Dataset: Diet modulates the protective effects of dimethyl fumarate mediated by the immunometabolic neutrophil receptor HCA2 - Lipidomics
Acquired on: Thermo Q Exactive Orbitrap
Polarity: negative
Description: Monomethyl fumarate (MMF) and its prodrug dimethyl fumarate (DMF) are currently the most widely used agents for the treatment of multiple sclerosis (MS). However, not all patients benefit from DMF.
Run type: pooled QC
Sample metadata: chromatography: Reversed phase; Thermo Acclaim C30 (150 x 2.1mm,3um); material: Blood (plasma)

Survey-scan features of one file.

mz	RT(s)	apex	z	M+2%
769.0889	1232	4.2e4	1	-
673.8763	1232	4.1e4	-	-
752.9043	1232	3.7e4	-	-
945.8278	1232	3.7e4	-	-
558.8866	1232	3.6e4	-	-
1121.9215	1235	4.9e5	1	29
1189.9089	1235	1.5e5	1	-
714.4567	1235	9.9e4	1	-
561.5617	1235	9.3e4	-	-
1257.8951	1235	8.8e4	1	32
704.4277	1235	8.4e4	1	35
616.9292	1235	8.4e4	-	-
824.7727	1235	6.6e4	-	-
780.7453	1235	6.2e4	-	-
878.8158	1235	5.8e4	1	-
1231.8802	1235	5.8e4	1	26
438.0980	1235	5.7e4	1	-
1325.8821	1235	5.5e4	1	38
998.8772	1235	5.2e4	-	-
732.4593	1235	4.8e4	1	-
1393.8700	1235	4.7e4	1	50
351.1346	1235	4.4e4	1	-
428.0692	1235	4.2e4	-	-
1299.8667	1235	3.9e4	1	-
1367.8525	1235	3.8e4	1	-
1461.8584	1235	3.8e4	1	-
326.1880	1235	3.8e4	-	-
922.8461	1235	3.7e4	1	-
648.3650	1235	3.7e4	1	-
666.3680	1235	3.6e4	-	-
1163.8942	1238	1.1e5	1	24
1033.8450	1238	6.2e4	1	-
948.8617	1238	4.9e4	1	-
393.1719	1238	4.0e4	-	-
1095.9069	1241	3.9e5	1	-
966.8502	1241	1.8e5	1	28
1069.8888	1241	6.1e4	1	30
731.6927	1241	4.7e4	-	-
974.8767	1241	4.0e4	1	-
901.7504	1243	1.4e5	1	-
1053.8854	1246	1.8e5	1	33
927.7662	1246	1.1e5	1	-
1004.8651	1246	1.1e5	1	-
942.8508	1246	9.8e4	1	-
930.8503	1248	2.9e5	1	-
1430.0084	1248	5.2e4	1	40
980.8662	1251	7.0e5	1	26
904.8350	1251	1.6e5	1	-
1456.0240	1251	5.2e4	1	-
409.3112	1251	3.7e4	1	-
520.9101	1254	8.2e5	1	-
534.9258	1254	3.3e5	1	-
452.9228	1254	2.9e5	1	-
466.9382	1254	1.3e5	-	-
384.9352	1254	1.3e5	-	-
339.2002	1254	1.1e5	1	-
316.9474	1254	1.1e5	-	-
497.1383	1254	1.0e5	1	-
565.1256	1254	9.7e4	-	-
429.1507	1254	8.7e4	-	-
633.1134	1254	8.4e4	-	-
970.8355	1254	6.8e4	1	-
701.1012	1254	6.8e4	-	-
548.9418	1254	4.8e4	-	-
442.8939	1254	4.5e4	-	-
704.4274	1254	4.2e4	-	-
1010.8382	1254	4.1e4	-	-
1064.8104	1254	3.9e4	-	-
496.9491	1254	3.7e4	-	-
297.1531	1254	3.7e4	-	-
742.4881	1254	3.7e4	-	-
656.8858	1256	5.0e5	1	-
956.8659	1256	4.2e5	1	-
602.9136	1256	4.0e5	1	-
724.8734	1256	3.4e5	1	-
670.9014	1256	2.6e5	-	-
578.8691	1256	2.4e5	-	-
792.8608	1256	1.9e5	-	-
510.8813	1256	1.9e5	-	-
738.8890	1256	1.8e5	1	-
646.8568	1256	1.7e5	-	-
714.8444	1256	1.5e5	-	-
806.8763	1256	1.2e5	-	-
860.8484	1256	1.1e5	-	-
592.8849	1256	9.0e4	-	-
874.8645	1256	7.8e4	-	-
782.8319	1256	7.8e4	-	-
537.9006	1256	7.7e4	-	-
660.8724	1256	7.5e4	-	-
630.8861	1256	7.5e4	-	-
616.9291	1256	7.1e4	-	-
850.8200	1256	6.4e4	-	-
580.8663	1256	6.4e4	-	-
996.8228	1256	6.2e4	-	-
698.8738	1256	6.1e4	-	-
950.8776	1256	6.0e4	1	-
728.8598	1256	5.9e4	-	-
946.8355	1256	5.9e4	1	-
524.8970	1256	5.8e4	-	-
512.8783	1256	5.7e4	-	-
1006.8772	1256	5.5e4	1	29
621.6193	1256	5.1e4	1	-
648.8542	1256	4.9e4	-	-
769.0886	1256	4.9e4	-	-
684.9165	1256	4.8e4	-	-
562.8985	1256	4.5e4	-	-
796.8472	1256	4.4e4	-	-
632.9243	1256	4.4e4	-	-
837.0760	1256	4.3e4	-	-
673.8764	1256	4.3e4	-	-
918.8070	1256	4.2e4	-	-
568.8402	1256	3.9e4	-	-
864.8357	1256	3.9e4	-	-
986.7954	1256	3.9e4	-	-
973.8536	1256	3.7e4	-	-
766.8607	1256	3.6e4	-	-
741.8636	1256	3.6e4	-	-
1109.9211	1259	1.2e5	1	-
944.8652	1259	9.4e4	1	-
1083.9047	1259	4.5e4	1	-
976.8922	1259	4.1e4	1	-
994.8806	1259	3.7e4	1	-
918.8500	1262	1.1e5	1	-
759.7233	1262	8.3e4	1	-
903.7663	1265	1.5e5	-	-
929.7818	1265	6.8e4	1	-
589.5926	1265	6.5e4	-	-
1123.9357	1267	4.8e5	1	28
1418.1002	1267	1.0e5	1	55
1191.9229	1267	8.7e4	1	26
635.6350	1267	3.8e4	1	-
932.8654	1270	3.3e5	1	28
958.8804	1270	2.9e5	1	-
1097.9198	1270	1.4e5	1	27
717.5831	1276	4.9e4	-	-
352.8530	1276	3.9e4	-	-
946.8808	1278	7.3e4	1	-
649.6508	1278	4.5e4	1	-
787.7552	1281	5.9e4	1	-
931.7976	1281	4.0e4	-	-
656.8856	1284	1.1e5	-	-
724.8733	1284	7.0e4	-	-
378.1532	1284	5.7e4	-	-
578.8691	1284	5.6e4	-	-
670.9013	1284	5.5e4	-	-
429.1504	1284	5.5e4	-	-
497.1385	1284	5.3e4	-	-
565.1257	1284	4.8e4	-	-
792.8608	1284	4.7e4	-	-
510.8812	1284	4.3e4	-	-
738.8888	1284	4.3e4	-	-
1111.9367	1284	4.2e4	1	18
646.8568	1284	4.0e4	-	-
860.8485	1284	3.7e4	-	-
1554.1501	1284	3.7e4	-	-
1486.1627	1287	2.4e5	1	58
960.8938	1287	1.1e5	1	-
677.6820	1297	4.7e4	1	-
325.1847	1300	1.8e5	-	-
311.1690	1300	1.1e5	-	-
1126.9554	1300	5.1e4	1	-
520.9107	1303	7.8e5	1	4
534.9264	1303	2.9e5	1	4
510.8819	1303	1.8e5	-	-
1554.2277	1303	1.6e5	1	64
315.0419	1303	9.8e4	-	-
497.1388	1303	9.7e4	1	-
384.9355	1303	9.6e4	-	-
316.9477	1303	9.2e4	-	-
565.1265	1303	9.0e4	1	-
378.1536	1303	8.7e4	1	-
633.1143	1303	8.0e4	-	-
616.9299	1303	7.6e4	-	-
429.1509	1303	7.3e4	1	-
524.8977	1303	6.5e4	-	-
701.1019	1303	6.5e4	-	-
548.9422	1303	5.4e4	-	-
716.8432	1303	5.0e4	-	-
986.7949	1303	3.9e4	-	-
442.8944	1303	3.8e4	-	-
932.8246	1303	3.7e4	-	-
351.1347	1303	3.6e4	-	-
656.8865	1306	6.5e5	1	-
724.8739	1306	5.0e5	1	-
602.9143	1306	4.2e5	1	4
670.9021	1306	3.3e5	1	-
792.8612	1306	3.1e5	1	-
578.8698	1306	2.8e5	-	-
646.8576	1306	2.6e5	-	-
738.8897	1306	2.5e5	-	-
860.8490	1306	1.9e5	-	-
714.8451	1306	1.9e5	-	-
806.8771	1306	1.8e5	-	-
782.8325	1306	1.4e5	-	-
874.8651	1306	1.3e5	1	-
928.8369	1306	1.2e5	1	-
592.8854	1306	1.0e5	-	-
728.8606	1306	9.3e4	-	-
850.8203	1306	9.0e4	-	-
660.8732	1306	8.9e4	-	-
